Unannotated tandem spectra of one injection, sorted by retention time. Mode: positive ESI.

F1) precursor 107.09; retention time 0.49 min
m/z	Intensity [%]
105.070	100
105.045	25

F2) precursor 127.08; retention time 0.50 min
m/z	Intensity [%]
109.101	100
109.065	14

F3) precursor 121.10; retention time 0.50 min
m/z	Intensity [%]
121.101	100
119.086	4
105.070	39
105.045	6
103.054	22

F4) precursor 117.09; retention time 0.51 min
m/z	Intensity [%]
117.091	100
115.054	65

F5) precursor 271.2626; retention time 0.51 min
m/z	Intensity [%]
271.263	100
201.269	7
191.318	6
126.433	5
126.381	6
117.091	22
111.250	5
103.076	42

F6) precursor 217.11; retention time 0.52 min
m/z	Intensity [%]
202.077	9
199.096	5
173.080	72
155.070	100
147.080	18
130.032	6
129.070	50
129.055	7
111.044	67
105.070	4

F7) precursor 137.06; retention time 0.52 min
m/z	Intensity [%]
137.060	100
119.086	8
119.049	23
109.101	30
109.065	77

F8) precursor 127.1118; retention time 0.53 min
m/z	Intensity [%]
127.112	19
109.101	100
109.065	12

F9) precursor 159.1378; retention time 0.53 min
m/z	Intensity [%]
159.138	10
153.955	8
146.961	15
135.970	4
135.945	50
130.977	8
128.951	100
125.961	5
117.960	8
117.935	13
114.983	12
114.972	9
113.964	5
107.951	19
103.076	6

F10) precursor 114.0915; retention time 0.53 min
m/z	Intensity [%]
114.092	100
108.959	34
102.948	3
100.944	3

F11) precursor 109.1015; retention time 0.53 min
m/z	Intensity [%]
109.101	100
100.957	4

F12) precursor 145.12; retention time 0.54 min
m/z	Intensity [%]
122.019	93
121.966	100
120.965	5
117.976	6
113.964	5
103.956	16
100.112	28

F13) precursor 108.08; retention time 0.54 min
m/z	Intensity [%]
108.081	100
108.045	4
107.951	38

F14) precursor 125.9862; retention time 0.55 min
m/z	Intensity [%]
120.981	25
102.971	100
102.948	43

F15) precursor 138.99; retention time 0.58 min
m/z	Intensity [%]
121.028	17
116.972	9
115.970	100
113.964	6

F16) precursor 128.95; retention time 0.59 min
m/z	Intensity [%]
128.951	100
123.966	4
114.972	2
111.117	2
111.081	15
111.044	1
105.956	7
101.060	4

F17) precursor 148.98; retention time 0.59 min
m/z	Intensity [%]
148.977	100
131.049	16
130.966	78
125.961	29
121.028	45
115.970	9
107.951	45
105.034	64

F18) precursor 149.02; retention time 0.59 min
m/z	Intensity [%]
149.023	100
138.986	2
131.049	5
130.966	22
125.961	7
121.101	1
121.029	15
115.970	3
107.951	12
107.086	1
105.034	21

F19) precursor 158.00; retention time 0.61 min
m/z	Intensity [%]
129.979	7
125.003	100
111.969	31
106.992	80
102.092	5

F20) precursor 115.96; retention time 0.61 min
m/z	Intensity [%]
115.963	100
113.964	26
105.123	11

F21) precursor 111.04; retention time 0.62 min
m/z	Intensity [%]
111.081	100
111.044	69

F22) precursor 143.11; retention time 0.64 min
m/z	Intensity [%]
143.106	17
132.976	12
125.096	18
125.060	6
120.024	100
117.966	15
116.966	20
114.965	40
113.964	23
107.086	8
102.013	14

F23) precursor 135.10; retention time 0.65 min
m/z	Intensity [%]
124.968	6
116.966	10
107.086	100
107.049	70

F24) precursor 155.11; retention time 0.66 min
m/z	Intensity [%]
155.106	9
149.961	9
140.951	4
137.132	5
137.096	6
131.982	10
131.974	21
131.952	12
130.982	6
113.964	100
109.101	17
109.065	4

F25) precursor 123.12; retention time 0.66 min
m/z	Intensity [%]
123.117	100
117.966	97
116.967	40
105.034	60
100.025	22

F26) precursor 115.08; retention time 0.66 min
m/z	Intensity [%]
115.124	4
115.095	100
115.076	35
115.039	3
114.971	47

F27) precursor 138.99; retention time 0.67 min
m/z	Intensity [%]
121.028	13
115.970	100

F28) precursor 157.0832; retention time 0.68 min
m/z	Intensity [%]
157.083	100
151.960	4
144.966	9
139.112	13
139.075	7
133.950	12
132.870	2
129.091	2
129.070	2
126.956	14
121.101	8
116.966	6
115.964	4
114.952	2
111.117	3
111.081	9

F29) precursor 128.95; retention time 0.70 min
m/z	Intensity [%]
128.951	100
123.965	3
114.972	3
111.117	3
111.081	25
111.044	2
105.955	10
101.060	7

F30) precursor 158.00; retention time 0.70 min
m/z	Intensity [%]
129.979	4
125.003	100
111.968	18
106.992	76
102.092	5

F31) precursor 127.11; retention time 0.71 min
m/z	Intensity [%]
127.112	21
116.966	35
109.101	100
109.065	23
109.029	5

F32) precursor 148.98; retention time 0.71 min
m/z	Intensity [%]
148.977	100
138.986	13
131.049	29
130.966	81
125.961	31
121.039	10
121.028	71
115.970	19
107.951	45
105.034	99

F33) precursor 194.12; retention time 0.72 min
m/z	Intensity [%]
194.117	100
188.925	3
170.973	73
156.957	9
152.962	3
142.978	20
141.970	39
135.044	38
116.966	4

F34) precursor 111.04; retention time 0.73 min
m/z	Intensity [%]
108.392	100

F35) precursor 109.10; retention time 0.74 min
m/z	Intensity [%]
109.101	100
109.077	5
109.065	29
109.028	3

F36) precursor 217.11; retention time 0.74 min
m/z	Intensity [%]
206.936	10
199.096	5
193.947	100
175.936	8
173.081	43
155.070	47
129.070	15
111.044	30

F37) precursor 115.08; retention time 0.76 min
m/z	Intensity [%]
115.123	7
115.095	100
115.076	48
115.039	5
114.971	58

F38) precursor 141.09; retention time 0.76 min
m/z	Intensity [%]
126.972	4
117.966	100
116.966	35

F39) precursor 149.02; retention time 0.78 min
m/z	Intensity [%]
149.023	100
138.986	2
131.049	6
130.966	11
125.961	4
121.029	17
115.970	3
111.044	1
107.951	6
105.034	19

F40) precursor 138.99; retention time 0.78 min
m/z	Intensity [%]
121.028	12
115.970	100

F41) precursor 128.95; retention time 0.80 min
m/z	Intensity [%]
128.951	100
123.966	3
111.117	5
111.081	26
111.044	3
105.956	5
101.060	7

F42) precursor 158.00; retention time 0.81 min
m/z	Intensity [%]
158.003	4
125.003	100
111.968	15
106.992	79
102.092	4

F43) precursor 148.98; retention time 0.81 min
m/z	Intensity [%]
148.977	74
138.986	7
131.049	20
130.966	59
125.961	21
121.029	62
115.970	14
107.951	34
105.034	100

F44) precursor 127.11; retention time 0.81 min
m/z	Intensity [%]
127.112	33
116.966	46
109.101	100
109.065	23
102.971	5

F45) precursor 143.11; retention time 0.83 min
m/z	Intensity [%]
143.106	13
132.976	8
125.096	15
125.060	6
120.024	100
118.962	10
117.966	11
116.966	18
114.966	28
113.964	14
107.086	8
102.013	13

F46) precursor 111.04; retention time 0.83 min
m/z	Intensity [%]
111.081	100
111.044	57

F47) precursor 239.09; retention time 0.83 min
m/z	Intensity [%]
239.089	100
228.913	7
220.959	8
218.930	21
215.964	28
200.919	42
192.948	42
163.075	11
118.004	5
105.034	19

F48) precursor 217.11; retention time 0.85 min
m/z	Intensity [%]
206.936	8
193.947	100
175.936	9
173.081	39
155.070	40
129.070	10
111.044	28

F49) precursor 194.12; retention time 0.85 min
m/z	Intensity [%]
194.117	100
188.924	7
170.973	65
156.957	4
152.962	4
147.957	6
142.978	15
141.970	35
135.044	41
118.955	3
107.049	3

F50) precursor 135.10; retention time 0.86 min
m/z	Intensity [%]
116.966	13
107.086	100
107.049	68

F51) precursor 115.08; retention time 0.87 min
m/z	Intensity [%]
115.095	100
115.076	37
114.971	50

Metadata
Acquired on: qExactive
Method: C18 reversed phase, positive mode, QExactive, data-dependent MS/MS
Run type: blank
Data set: Fermentation Festival Samples GNPS
Accession: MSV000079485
